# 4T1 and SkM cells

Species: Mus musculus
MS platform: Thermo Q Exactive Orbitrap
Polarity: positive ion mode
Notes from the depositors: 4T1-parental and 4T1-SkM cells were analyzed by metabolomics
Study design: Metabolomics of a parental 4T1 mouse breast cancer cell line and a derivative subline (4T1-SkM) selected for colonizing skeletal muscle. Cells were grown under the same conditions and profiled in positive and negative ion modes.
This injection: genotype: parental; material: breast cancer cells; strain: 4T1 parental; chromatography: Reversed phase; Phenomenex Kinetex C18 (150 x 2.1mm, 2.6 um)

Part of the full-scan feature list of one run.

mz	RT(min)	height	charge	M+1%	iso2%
129.074	1.50	1.6e4	-	-	-
171.185	1.50	1.5e4	-	-	-
281.247	1.50	1.2e4	-	-	-
103.037	1.51	4.1e4	-	-	-
82.945	1.51	1.4e4	-	-	-
129.054	1.51	2.3e4	-	-	-
109.065	1.51	1.4e4	-	-	-
161.081	1.52	1.9e4	-	-	-
203.139	1.53	3.2e4	-	-	-
108.536	1.53	2.1e4	-	-	-
100.024	1.53	1.6e4	-	-	-
295.129	1.53	2.6e5	1	14	-
141.055	1.54	1.7e4	-	-	-
195.138	1.55	3.4e4	-	-	-
100.030	1.55	2.2e4	-	-	-
392.287	1.55	1.7e4	-	-	-
141.014	1.55	1.7e4	-	-	-
85.040	1.55	1.6e4	-	-	-
125.038	1.55	1.2e4	-	-	-
279.159	1.55	2.2e5	-	-	-
101.060	1.55	6.0e4	-	-	-
214.089	1.55	1.8e4	-	-	-
237.221	1.55	1.5e4	-	-	-
227.200	1.56	5.1e4	-	-	-
164.994	1.56	1.7e4	-	-	-
187.096	1.56	1.4e4	-	-	-
110.522	1.56	1.6e5	-	-	-
99.014	1.56	8.4e4	-	-	-
170.117	1.56	2.0e4	-	-	-
89.035	1.56	1.8e4	-	-	-
168.123	1.56	1.6e4	-	-	-
111.080	1.56	1.5e4	-	-	-
153.125	1.57	1.1e5	-	-	-
439.182	1.57	4.9e4	-	-	-
141.979	1.57	4.5e4	-	-	-
190.144	1.57	2.2e4	-	-	-
100.076	1.58	3.9e5	1	4	-
189.123	1.58	4.0e4	-	-	-
103.037	1.58	3.9e4	-	-	-
225.185	1.58	1.9e4	-	-	-
219.134	1.58	2.3e5	-	-	-
138.055	1.58	3.4e4	-	-	-
123.046	1.58	1.9e4	-	-	-
103.039	1.58	1.6e4	-	-	-
326.217	1.59	1.8e5	-	-	-
233.149	1.59	4.9e4	-	-	-
589.044	1.59	1.9e4	-	-	-
148.977	1.60	8.8e4	-	-	-
204.087	1.60	3.8e4	-	-	-
73.532	1.60	2.2e4	-	-	-
297.242	1.60	1.9e4	-	-	-
183.945	1.60	1.5e4	-	-	-
128.951	1.61	2.0e5	-	-	-
283.263	1.61	7.3e4	1	24	-
138.986	1.61	5.4e4	-	-	-
96.961	1.61	2.0e4	-	-	-
100.033	1.62	1.7e5	-	-	-
176.972	1.62	1.5e5	-	-	-
172.977	1.62	9.9e4	-	-	-
124.039	1.62	8.5e4	-	-	-
169.977	1.62	7.6e4	-	-	-
130.966	1.62	6.8e4	-	-	-
236.149	1.62	3.4e4	-	-	-
127.112	1.62	2.8e4	-	-	-
625.115	1.62	2.1e4	-	-	-
169.009	1.62	2.1e4	-	-	-
152.071	1.62	2.0e4	-	-	-
115.087	1.62	1.7e4	-	-	-
201.991	1.62	1.6e4	-	-	-
205.086	1.62	1.6e4	-	-	-
238.000	1.62	1.5e4	-	-	-
199.988	1.62	4.7e5	-	-	-
186.956	1.62	2.7e5	-	-	-
217.104	1.62	2.4e5	-	-	-
171.993	1.62	2.2e5	-	-	-
359.103	1.62	1.2e5	-	-	-
608.089	1.62	9.9e4	1	25	-
227.983	1.62	9.4e4	-	-	-
111.984	1.62	7.6e4	-	-	-
246.145	1.62	6.6e4	-	-	-
584.088	1.62	4.5e4	-	-	-
174.112	1.62	3.2e4	-	-	-
97.040	1.62	3.1e4	-	-	-
190.979	1.62	2.6e4	-	-	-
236.938	1.62	2.3e4	-	-	-
179.064	1.62	2.2e4	-	-	-
97.065	1.62	2.1e4	-	-	-
130.977	1.62	2.0e4	-	-	-
341.003	1.62	1.6e4	-	-	-
146.961	1.62	1.5e4	-	-	-
85.040	1.62	1.4e4	-	-	-
200.972	1.63	1.8e5	-	-	-
180.159	1.63	1.2e5	-	-	-
113.071	1.63	1.2e5	-	-	-
242.099	1.63	1.1e5	-	-	-
240.180	1.63	1.0e5	-	-	-
212.149	1.63	8.6e4	-	-	-
110.060	1.63	3.2e4	-	-	-
133.086	1.63	2.1e4	-	-	-
215.164	1.63	1.5e4	-	-	-
163.075	1.63	1.5e4	-	-	-
208.191	1.64	7.6e4	-	-	-
167.977	1.64	7.0e4	-	-	-
405.009	1.64	5.3e4	-	-	-
170.563	1.64	3.9e4	-	-	-
204.967	1.64	3.6e4	-	-	-
202.107	1.64	2.9e4	-	-	-
142.123	1.64	2.3e4	-	-	-
154.086	1.64	1.7e4	-	-	-
293.170	1.64	4.8e4	-	-	-
169.086	1.64	3.6e4	-	-	-
140.962	1.65	4.3e4	-	-	-
630.071	1.65	3.4e4	-	-	-
184.961	1.65	1.8e4	-	-	-
121.040	1.66	2.8e4	-	-	-
188.128	1.66	1.8e4	-	-	-
206.139	1.67	2.5e5	-	-	-
260.160	1.67	1.3e5	-	-	-
325.197	1.67	7.0e4	-	-	-
161.970	1.67	6.4e4	-	-	-
116.972	1.67	5.1e4	-	-	-
135.970	1.67	4.8e4	-	-	-
118.967	1.67	3.5e4	-	-	-
158.972	1.67	2.7e4	-	-	-
129.055	1.67	2.3e4	-	-	-
125.082	1.67	1.9e4	-	-	-
178.086	1.67	1.7e4	-	-	-
125.071	1.67	9.5e4	-	-	-
194.118	1.67	8.7e4	-	-	-
326.217	1.67	4.3e4	-	-	-
106.520	1.67	2.1e4	-	-	-
172.985	1.67	1.5e4	-	-	-
108.518	1.68	1.8e5	-	-	-
101.509	1.68	5.0e4	-	-	-
214.004	1.68	3.7e4	-	-	-
163.965	1.68	2.5e4	-	-	-
223.108	1.69	4.1e5	-	-	-
100.510	1.69	2.9e5	-	-	-
234.170	1.69	1.5e5	-	-	-
120.081	1.69	1.4e5	-	-	-
133.975	1.69	1.1e5	-	-	-
109.515	1.69	5.6e4	-	-	-
137.060	1.69	2.5e4	-	-	-
212.157	1.69	2.4e4	-	-	-
175.139	1.69	4.5e5	2	22	-
197.152	1.69	3.9e5	-	-	-
247.166	1.69	2.1e5	-	-	-
183.136	1.69	8.6e4	-	-	-
261.181	1.69	7.8e4	-	-	-
99.014	1.69	5.9e4	-	-	-
165.113	1.69	3.1e4	-	-	-
137.096	1.69	2.9e4	-	-	-
233.149	1.70	1.4e5	-	-	-
112.520	1.70	1.4e5	-	-	-
219.165	1.70	1.3e5	-	-	-
344.182	1.70	8.8e4	-	-	-
227.162	1.70	7.2e4	-	-	-
166.098	1.70	3.5e4	-	-	-
823.429	1.70	4.5e5	3	150	-
948.465	1.70	4.4e5	-	-	-
617.948	1.70	4.4e5	-	-	-
710.078	1.70	4.2e5	-	-	-
948.215	1.70	4.2e5	-	-	-
828.424	1.70	4.0e5	-	-	-
759.374	1.70	3.8e5	-	-	-
758.572	1.70	3.6e5	1	69	-
618.074	1.70	3.3e5	-	-	-
706.512	1.70	3.1e5	-	-	-
777.884	1.70	2.9e5	2	48	-
617.823	1.70	2.9e5	-	-	-
618.199	1.70	2.3e5	-	-	-
948.966	1.70	2.0e5	-	-	-
305.207	1.70	1.1e5	-	-	-
160.097	1.70	8.8e4	-	-	-
305.243	1.70	7.2e4	-	-	-
142.087	1.70	6.8e4	-	-	-
166.087	1.70	6.7e4	-	-	-
217.104	1.70	6.2e4	-	-	-
100.112	1.70	5.3e4	-	-	-
241.179	1.70	2.9e4	-	-	-
157.084	1.71	2.7e5	-	-	-
326.207	1.71	9.8e4	-	-	-
349.270	1.71	6.5e4	-	-	-
211.131	1.71	4.7e4	-	-	-
192.138	1.71	4.4e4	-	-	-
229.155	1.72	4.4e5	-	-	-
275.196	1.72	3.9e5	1	15	-
298.097	1.72	2.3e5	-	-	-
256.175	1.72	2.1e5	-	-	-
292.212	1.72	1.2e5	-	-	-
319.223	1.72	4.2e5	-	-	-
231.170	1.72	4.2e5	-	-	-
150.128	1.72	2.7e5	-	-	-
363.249	1.72	2.0e5	-	-	-
144.081	1.72	1.5e5	-	-	-
130.065	1.72	1.1e5	-	-	-
286.176	1.72	6.0e4	-	-	-
379.244	1.72	4.0e4	-	-	-
300.202	1.73	3.4e5	-	-	-
407.275	1.73	9.3e4	-	-	-
113.036	1.73	8.1e4	-	-	-
769.425	1.73	4.7e5	-	-	-
705.472	1.73	4.6e5	-	-	-
651.206	1.73	4.6e5	-	-	-
845.966	1.73	4.3e5	-	-	-
939.850	1.73	3.8e5	-	-	-
769.515	1.73	3.7e5	-	-	-
650.821	1.73	3.5e5	-	-	-
705.557	1.73	3.2e5	-	-	-
344.228	1.73	3.2e5	-	-	-
846.167	1.73	3.1e5	-	-	-
779.793	1.73	2.7e5	-	-	-
651.283	1.73	2.6e5	-	-	-
857.370	1.73	2.6e5	-	-	-
779.428	1.73	2.5e5	-	-	-
952.523	1.73	2.5e5	-	-	-
714.559	1.73	2.4e5	3	131	-
650.745	1.73	2.4e5	-	-	-
651.361	1.73	2.2e5	-	-	-
952.412	1.73	2.1e5	-	-	-
704.889	1.73	2.1e5	-	-	-
333.238	1.73	2.0e5	-	-	-
857.570	1.73	2.0e5	-	-	-
659.671	1.73	1.9e5	-	-	-
659.825	1.73	1.9e5	-	-	-
940.186	1.73	1.7e5	-	-	-
289.212	1.73	1.6e5	-	-	-
714.393	1.73	1.6e5	-	-	-
857.672	1.73	1.6e5	-	-	-
659.978	1.73	1.5e5	-	-	-
769.607	1.73	1.5e5	-	-	-
377.265	1.73	1.4e5	-	-	-
779.337	1.73	1.2e5	-	-	-
295.165	1.73	9.1e4	-	-	-
349.233	1.73	7.3e4	-	-	-
229.137	1.73	6.1e4	-	-	-
393.259	1.73	6.1e4	-	-	-
100.014	1.73	5.4e4	-	-	-
112.519	1.74	3.1e5	-	-	-
939.740	1.74	1.9e5	3	93	-
110.522	1.75	2.2e5	-	-	-
246.170	1.75	2.1e5	-	-	-
289.175	1.75	1.7e5	-	-	-
156.102	1.75	1.6e5	-	-	-
939.628	1.75	1.4e5	-	-	-
112.517	1.75	1.3e5	-	-	-
144.066	1.75	1.3e5	-	-	-
779.881	1.75	1.3e5	-	-	-
139.075	1.75	1.0e5	-	-	-
311.157	1.75	8.6e4	-	-	-
225.110	1.75	5.0e4	-	-	-
316.223	1.75	3.1e5	-	-	-
290.232	1.75	2.9e5	-	-	-
476.306	1.75	1.7e5	-	-	-
232.190	1.75	1.7e5	-	-	-
303.227	1.75	1.6e5	-	-	-
333.202	1.75	1.5e5	-	-	-
276.217	1.75	1.4e5	-	-	-
135.102	1.75	1.4e5	-	-	-
377.228	1.75	8.6e4	-	-	-
140.986	1.75	6.3e4	-	-	-
227.175	1.75	6.1e4	-	-	-
154.967	1.75	4.8e4	-	-	-
143.107	1.75	4.7e4	-	-	-
123.049	1.76	4.4e5	-	-	-
104.030	1.76	3.7e5	-	-	-
102.532	1.76	2.1e5	-	-	-
347.254	1.76	1.7e5	-	-	-
140.996	1.76	1.7e5	-	-	-
152.995	1.76	1.5e5	-	-	-
185.989	1.76	8.0e4	-	-	-
111.537	1.76	7.9e4	-	-	-
122.096	1.76	7.7e4	-	-	-
185.983	1.76	7.6e4	-	-	-
136.112	1.76	7.2e4	-	-	-
143.959	1.76	7.0e4	-	-	-
236.957	1.76	6.6e4	-	-	-
142.991	1.76	6.4e4	-	-	-
91.006	1.76	6.2e4	-	-	-
125.964	1.76	6.1e4	-	-	-
250.147	1.76	5.9e4	-	-	-
125.972	1.76	5.5e4	-	-	-
276.180	1.76	4.8e5	-	-	-
279.170	1.76	2.6e5	-	-	-
98.014	1.76	2.2e5	-	-	-
126.972	1.76	1.8e5	-	-	-
159.084	1.76	1.7e5	-	-	-
243.134	1.76	1.6e5	-	-	-
195.088	1.76	1.4e5	-	-	-
213.147	1.76	1.3e5	-	-	-
108.023	1.76	1.0e5	-	-	-
184.485	1.76	8.7e4	-	-	-
159.986	1.76	8.7e4	-	-	-
159.989	1.76	8.4e4	-	-	-
165.983	1.76	6.7e4	-	-	-
303.191	1.77	3.0e5	-	-	-
317.243	1.77	2.8e5	-	-	-
117.959	1.77	2.3e5	-	-	-
320.206	1.77	2.2e5	-	-	-
124.544	1.77	1.1e5	-	-	-
176.953	1.77	1.1e5	-	-	-
103.032	1.77	1.1e5	-	-	-
391.281	1.77	1.0e5	-	-	-
91.009	1.77	7.5e4	-	-	-
162.983	1.77	6.6e4	-	-	-
198.011	1.77	6.4e4	-	-	-
190.050	1.77	5.8e4	-	-	-
259.165	1.77	4.3e5	-	-	-
208.039	1.77	3.9e5	-	-	-
238.201	1.77	3.4e5	-	-	-
347.217	1.77	3.1e5	-	-	-
361.269	1.77	2.7e5	-	-	-
193.143	1.77	2.7e5	-	-	-
153.091	1.77	2.6e5	-	-	-
181.988	1.77	2.5e5	-	-	-
116.524	1.77	2.0e5	-	-	-
369.199	1.77	1.8e5	-	-	-
217.979	1.77	1.7e5	-	-	-
228.007	1.77	1.7e5	-	-	-
176.143	1.77	1.7e5	-	-	-
158.118	1.77	1.6e5	-	-	-
183.102	1.77	1.3e5	-	-	-
141.091	1.77	1.0e5	-	-	-
147.031	1.77	1.0e5	-	-	-
188.978	1.77	9.8e4	-	-	-
119.014	1.77	9.6e4	-	-	-
167.034	1.77	9.5e4	-	-	-
113.518	1.77	8.8e4	-	-	-
124.956	1.77	8.4e4	-	-	-
82.022	1.77	8.1e4	-	-	-
164.067	1.77	7.9e4	-	-	-
193.504	1.77	7.4e4	-	-	-
391.243	1.77	7.0e4	-	-	-
140.951	1.77	6.5e4	-	-	-
124.112	1.78	4.5e5	-	-	-
130.522	1.78	3.8e5	-	-	-
178.991	1.78	3.7e5	-	-	-
125.096	1.78	2.4e5	-	-	-
157.989	1.78	1.5e5	-	-	-
150.996	1.78	1.4e5	-	-	-
118.032	1.78	1.1e5	-	-	-
214.012	1.78	7.4e4	-	-	-
92.503	1.78	6.6e4	-	-	-
142.987	1.78	5.4e4	-	-	-
94.045	1.78	3.9e5	-	-	-
174.957	1.78	2.6e5	-	-	-
166.991	1.78	2.4e5	-	-	-
301.136	1.78	1.7e5	-	-	-
212.118	1.78	1.2e5	-	-	-
130.533	1.78	1.1e5	-	-	-
239.175	1.78	9.3e4	-	-	-
125.060	1.78	8.7e4	-	-	-
95.044	1.78	6.5e4	-	-	-
261.465	1.78	6.2e4	-	-	-
173.078	1.78	6.2e4	-	-	-
196.993	1.78	5.7e4	-	-	-
91.505	1.79	4.6e5	-	-	-
109.022	1.79	3.0e5	-	-	-
160.984	1.79	2.8e5	-	-	-
133.530	1.79	2.7e5	-	-	-
69.045	1.79	1.9e5	-	-	-
125.530	1.79	1.6e5	-	-	-
260.222	1.79	1.4e5	-	-	-
89.008	1.79	1.2e5	-	-	-
117.066	1.79	1.2e5	-	-	-
363.237	1.79	1.0e5	-	-	-
199.015	1.79	1.0e5	-	-	-
85.067	1.79	1.0e5	-	-	-
213.983	1.79	9.0e4	-	-	-
168.999	1.79	8.6e4	-	-	-
143.011	1.79	8.5e4	-	-	-
202.010	1.79	4.5e4	-	-	-
137.038	1.79	4.4e4	-	-	-
183.010	1.80	4.2e5	-	-	-
89.507	1.80	3.7e5	-	-	-
215.983	1.80	3.6e5	-	-	-
196.017	1.80	3.2e5	-	-	-
88.076	1.80	2.7e5	-	-	-
114.017	1.80	2.6e5	-	-	-
133.065	1.80	2.5e5	-	-	-
297.133	1.80	2.4e5	-	-	-
133.033	1.80	2.1e5	-	-	-
171.100	1.80	2.0e5	-	-	-
143.981	1.80	1.7e5	-	-	-
373.185	1.80	1.6e5	-	-	-
304.248	1.80	1.5e5	-	-	-
317.207	1.80	1.4e5	-	-	-
202.509	1.80	1.3e5	-	-	-
112.967	1.80	1.2e5	-	-	-
195.020	1.80	1.2e5	-	-	-
98.961	1.80	1.1e5	-	-	-
361.233	1.80	1.1e5	-	-	-
90.091	1.80	1.1e5	-	-	-
123.080	1.80	1.1e5	-	-	-
182.022	1.80	8.8e4	-	-	-
334.186	1.80	8.1e4	-	-	-
192.022	1.80	8.1e4	-	-	-
395.167	1.80	7.8e4	-	-	-
100.011	1.80	7.5e4	-	-	-
224.988	1.80	6.9e4	-	-	-
